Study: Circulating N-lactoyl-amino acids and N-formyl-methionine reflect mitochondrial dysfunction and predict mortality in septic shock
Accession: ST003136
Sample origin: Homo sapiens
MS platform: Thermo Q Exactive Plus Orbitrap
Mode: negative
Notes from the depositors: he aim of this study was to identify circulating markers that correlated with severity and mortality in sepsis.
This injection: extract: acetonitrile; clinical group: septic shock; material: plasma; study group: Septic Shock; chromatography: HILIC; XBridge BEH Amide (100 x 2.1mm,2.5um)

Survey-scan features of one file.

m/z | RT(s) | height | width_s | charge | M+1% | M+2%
219.052 | 322 | 3.5e5 | 5 | - | - | -
135.037 | 322 | 2.7e5 | 16 | - | - | -
157.061 | 322 | 2.4e5 | 7 | - | - | -
94.981 | 322 | 1.9e5 | 14 | - | - | -
90.010 | 322 | 7.7e4 | 28 | - | - | -
129.092 | 322 | 6.5e4 | 27 | - | - | -
590.995 | 323 | 7.2e5 | 6 | 1 | 23 | 23
628.950 | 323 | 9.5e4 | 5 | - | - | -
726.928 | 323 | 6.4e4 | 5 | - | - | -
199.170 | 323 | 6.2e4 | 9 | - | - | -
278.929 | 323 | 5.8e4 | 9 | - | - | -
302.954 | 323 | 4.8e4 | 6 | - | - | -
180.088 | 324 | 3.5e5 | 8 | - | - | -
225.062 | 324 | 3.2e5 | 5 | - | - | -
116.960 | 324 | 2.0e5 | 5 | - | - | -
146.082 | 324 | 1.9e5 | 7 | - | - | -
688.972 | 324 | 1.6e5 | 6 | - | - | -
95.025 | 324 | 1.2e5 | 95 | - | - | -
264.998 | 324 | 1.0e5 | 12 | - | - | -
394.859 | 324 | 9.1e4 | 7 | - | - | -
141.067 | 324 | 8.4e4 | 5 | - | - | -
106.041 | 324 | 7.6e4 | 8 | - | - | -
95.986 | 324 | 6.9e4 | 5 | - | - | -
546.824 | 324 | 5.7e4 | 5 | - | - | -
247.023 | 324 | 4.8e4 | 5 | - | - | -
200.033 | 325 | 8.4e5 | 5 | - | - | -
343.074 | 325 | 5.3e5 | 6 | - | - | -
156.968 | 325 | 3.7e5 | 16 | - | - | -
277.033 | 325 | 2.8e5 | 7 | - | - | -
157.009 | 325 | 2.5e5 | 14 | - | - | -
435.031 | 325 | 2.4e5 | 6 | - | - | -
181.072 | 325 | 2.4e5 | 6 | - | - | -
168.991 | 325 | 1.8e5 | 7 | - | - | -
873.824 | 325 | 1.6e5 | 9 | - | - | -
441.052 | 325 | 1.2e5 | 5 | - | - | -
283.053 | 325 | 1.0e5 | 6 | - | - | -
212.033 | 325 | 8.7e4 | 5 | - | - | -
156.012 | 325 | 8.1e4 | 13 | - | - | -
127.051 | 325 | 5.9e4 | 7 | - | - | -
187.001 | 326 | 6.7e5 | 8 | - | - | -
191.056 | 326 | 4.1e5 | 6 | - | - | -
190.011 | 326 | 2.7e5 | 9 | - | - | -
217.108 | 326 | 1.7e5 | 5 | - | - | -
233.007 | 326 | 1.6e5 | 7 | - | - | -
217.012 | 326 | 1.5e5 | 9 | - | - | -
294.960 | 326 | 8.2e4 | 6 | - | - | -
336.971 | 328 | 6.9e5 | 8 | 1 | 9 | 14
490.857 | 328 | 6.5e5 | 15 | 1 | 14 | 32
550.878 | 328 | 5.8e5 | 12 | - | - | -
434.948 | 328 | 4.9e5 | 8 | - | - | -
454.919 | 328 | 4.7e5 | 8 | - | - | -
238.994 | 328 | 4.1e5 | 14 | - | - | -
132.946 | 328 | 3.6e5 | 14 | - | - | -
354.925 | 328 | 3.5e5 | 14 | - | - | -
648.853 | 328 | 3.4e5 | 10 | - | - | -
882.765 | 328 | 2.5e5 | 7 | - | - | -
436.906 | 328 | 2.4e5 | 7 | - | - | -
143.970 | 328 | 2.2e5 | 10 | - | - | -
158.984 | 328 | 2.1e5 | 12 | - | - | -
532.925 | 328 | 2.0e5 | 6 | - | - | -
650.851 | 328 | 2.0e5 | 9 | - | - | -
144.973 | 328 | 1.9e5 | 15 | - | - | -
844.829 | 328 | 1.7e5 | 6 | - | - | -
606.863 | 328 | 1.5e5 | 7 | - | - | -
884.762 | 328 | 1.5e5 | 6 | - | - | -
435.905 | 328 | 1.3e5 | 9 | - | - | -
159.973 | 328 | 1.2e5 | 16 | - | - | -
644.800 | 328 | 1.1e5 | 5 | - | - | -
244.113 | 328 | 1.0e5 | 16 | - | - | -
122.960 | 328 | 1.0e5 | 15 | - | - | -
340.927 | 328 | 1.0e5 | 9 | - | - | -
690.808 | 328 | 9.9e4 | 6 | - | - | -
490.915 | 328 | 8.4e4 | 6 | - | - | -
284.978 | 328 | 7.3e4 | 6 | - | - | -
742.777 | 328 | 7.2e4 | 13 | - | - | -
113.001 | 328 | 6.8e4 | 5 | - | - | -
592.831 | 328 | 4.9e4 | 10 | - | - | -
335.930 | 329 | 9.2e5 | 10 | 1 | 14 | 19
452.902 | 329 | 8.3e5 | 12 | 1 | 11 | 29
588.834 | 329 | 7.2e5 | 13 | 1 | 18 | 42
744.853 | 329 | 6.4e5 | 6 | 1 | 19 | 62
97.977 | 329 | 5.6e5 | 13 | - | - | -
784.788 | 329 | 4.6e5 | 9 | 1 | 23 | 46
256.947 | 329 | 4.1e5 | 14 | - | - | -
338.929 | 329 | 3.8e5 | 9 | - | - | -
604.865 | 329 | 3.6e5 | 7 | - | - | -
108.013 | 329 | 3.5e5 | 6 | - | - | -
205.989 | 329 | 3.3e5 | 6 | - | - | -
433.906 | 329 | 3.3e5 | 10 | - | - | -
552.896 | 329 | 2.3e5 | 9 | - | - | -
842.830 | 329 | 2.3e5 | 7 | - | - | -
531.883 | 329 | 1.9e5 | 9 | - | - | -
240.952 | 329 | 1.8e5 | 8 | - | - | -
143.978 | 329 | 1.3e5 | 10 | - | - | -
412.908 | 329 | 1.3e5 | 10 | - | - | -
134.944 | 329 | 1.3e5 | 16 | - | - | -
436.946 | 329 | 1.2e5 | 6 | - | - | -
230.043 | 329 | 1.1e5 | 10 | - | - | -
258.945 | 329 | 9.1e4 | 7 | - | - | -
201.017 | 329 | 9.0e4 | 13 | - | - | -
510.884 | 329 | 8.3e4 | 12 | - | - | -
137.993 | 329 | 7.3e4 | 13 | - | - | -
356.940 | 330 | 5.3e5 | 8 | - | - | -
237.952 | 330 | 3.4e5 | 12 | - | - | -
187.109 | 330 | 3.0e5 | 5 | - | - | -
552.877 | 330 | 2.1e5 | 10 | - | - | -
285.086 | 330 | 1.5e5 | 6 | - | - | -
171.006 | 330 | 1.4e5 | 13 | - | - | -
293.919 | 330 | 1.3e5 | 16 | - | - | -
258.964 | 330 | 1.2e5 | 10 | - | - | -
159.056 | 330 | 1.0e5 | 7 | - | - | -
980.740 | 330 | 9.7e4 | 6 | - | - | -
356.923 | 330 | 8.3e4 | 13 | - | - | -
141.955 | 330 | 6.5e4 | 15 | - | - | -
156.982 | 331 | 9.3e5 | 12 | 1 | 9 | 25
156.980 | 331 | 5.7e5 | 14 | - | - | -
257.055 | 331 | 3.4e5 | 5 | - | - | -
678.912 | 331 | 3.3e5 | 6 | - | - | -
241.984 | 331 | 2.2e5 | 6 | - | - | -
677.902 | 331 | 1.6e5 | 5 | - | - | -
481.929 | 331 | 1.2e5 | 5 | - | - | -
816.824 | 331 | 9.6e4 | 5 | - | - | -
314.931 | 331 | 7.2e4 | 9 | - | - | -
258.970 | 331 | 7.1e4 | 9 | - | - | -
328.900 | 331 | 6.0e4 | 9 | - | - | -
577.925 | 332 | 9.4e5 | 6 | 1 | 12 | 37
156.926 | 332 | 8.4e5 | 7 | - | - | -
173.053 | 332 | 8.0e5 | 6 | - | - | -
410.998 | 332 | 8.0e5 | 5 | - | - | -
172.012 | 332 | 7.8e5 | 5 | - | - | -
342.971 | 332 | 7.4e5 | 5 | - | - | -
170.043 | 332 | 6.8e5 | 7 | - | - | -
339.961 | 332 | 6.6e5 | 5 | - | - | -
319.041 | 332 | 6.5e5 | 5 | - | - | -
440.948 | 332 | 6.4e5 | 5 | - | - | -
169.002 | 332 | 6.3e5 | 7 | - | - | -
514.995 | 332 | 5.5e5 | 5 | - | - | -
313.021 | 332 | 5.4e5 | 5 | - | - | -
437.938 | 332 | 5.1e5 | 6 | - | - | -
609.962 | 332 | 5.0e5 | 5 | - | - | -
187.997 | 332 | 4.7e5 | 5 | - | - | -
191.007 | 332 | 4.4e5 | 6 | - | - | -
508.975 | 332 | 4.3e5 | 5 | - | - | -
157.014 | 332 | 4.0e5 | 6 | - | - | -
289.003 | 332 | 3.9e5 | 5 | - | - | -
172.002 | 332 | 3.5e5 | 6 | - | - | -
260.064 | 332 | 3.2e5 | 5 | - | - | -
219.038 | 332 | 3.2e5 | 7 | - | - | -
144.007 | 332 | 3.1e5 | 5 | - | - | -
416.006 | 332 | 2.9e5 | 5 | - | - | -
675.902 | 332 | 2.9e5 | 6 | - | - | -
89.038 | 332 | 2.9e5 | 6 | - | - | -
147.017 | 332 | 2.8e5 | 6 | - | - | -
170.033 | 332 | 2.8e5 | 6 | - | - | -
582.934 | 332 | 2.8e5 | 6 | - | - | -
538.925 | 332 | 2.8e5 | 5 | - | - | -
326.940 | 332 | 2.4e5 | 6 | - | - | -
244.994 | 332 | 2.4e5 | 5 | - | - | -
612.972 | 332 | 2.3e5 | 5 | - | - | -
535.915 | 332 | 2.2e5 | 5 | - | - | -
323.930 | 332 | 2.2e5 | 6 | - | - | -
513.982 | 332 | 2.0e5 | 5 | - | - | -
344.969 | 332 | 2.0e5 | 5 | - | - | -
718.848 | 332 | 2.0e5 | 5 | - | - | -
341.959 | 332 | 1.8e5 | 5 | - | - | -
421.907 | 332 | 1.7e5 | 5 | - | - | -
424.917 | 332 | 1.6e5 | 6 | - | - | -
442.946 | 332 | 1.5e5 | 5 | - | - | -
116.035 | 332 | 1.5e5 | 7 | - | - | -
715.838 | 332 | 1.5e5 | 5 | - | - | -
187.014 | 332 | 1.5e5 | 6 | - | - | -
617.860 | 332 | 1.3e5 | 5 | - | - | -
484.938 | 332 | 1.3e5 | 7 | - | - | -
579.904 | 332 | 1.2e5 | 7 | - | - | -
537.912 | 332 | 1.1e5 | 5 | - | - | -
439.936 | 332 | 1.1e5 | 6 | - | - | -
285.974 | 332 | 7.9e4 | 7 | - | - | -
144.067 | 332 | 7.9e4 | 21 | - | - | -
293.176 | 332 | 7.3e4 | 10 | - | - | -
813.815 | 332 | 7.0e4 | 5 | - | - | -
156.924 | 333 | 8.9e5 | 9 | - | - | -
260.076 | 333 | 7.5e5 | 5 | - | - | -
157.055 | 333 | 6.6e5 | 8 | - | - | -
257.066 | 333 | 6.6e5 | 3 | - | - | -
263.095 | 333 | 3.8e5 | 5 | - | - | -
260.084 | 333 | 3.0e5 | 5 | - | - | -
175.011 | 333 | 2.9e5 | 7 | - | - | -
156.976 | 333 | 2.8e5 | 10 | - | - | -
92.048 | 333 | 2.6e5 | 6 | - | - | -
190.025 | 333 | 1.9e5 | 6 | - | - | -
369.008 | 333 | 1.3e5 | 6 | - | - | -
168.078 | 335 | 3.4e5 | 12 | - | - | -
158.069 | 335 | 2.5e5 | 12 | - | - | -
155.923 | 335 | 2.4e5 | 10 | - | - | -
160.968 | 335 | 2.3e5 | 17 | - | - | -
168.018 | 335 | 1.5e5 | 6 | - | - | -
492.837 | 335 | 6.1e4 | 10 | - | - | -
143.107 | 335 | 6.1e4 | 12 | - | - | -
266.055 | 336 | 1.5e5 | 6 | - | - | -
248.000 | 336 | 1.3e5 | 5 | - | - | -
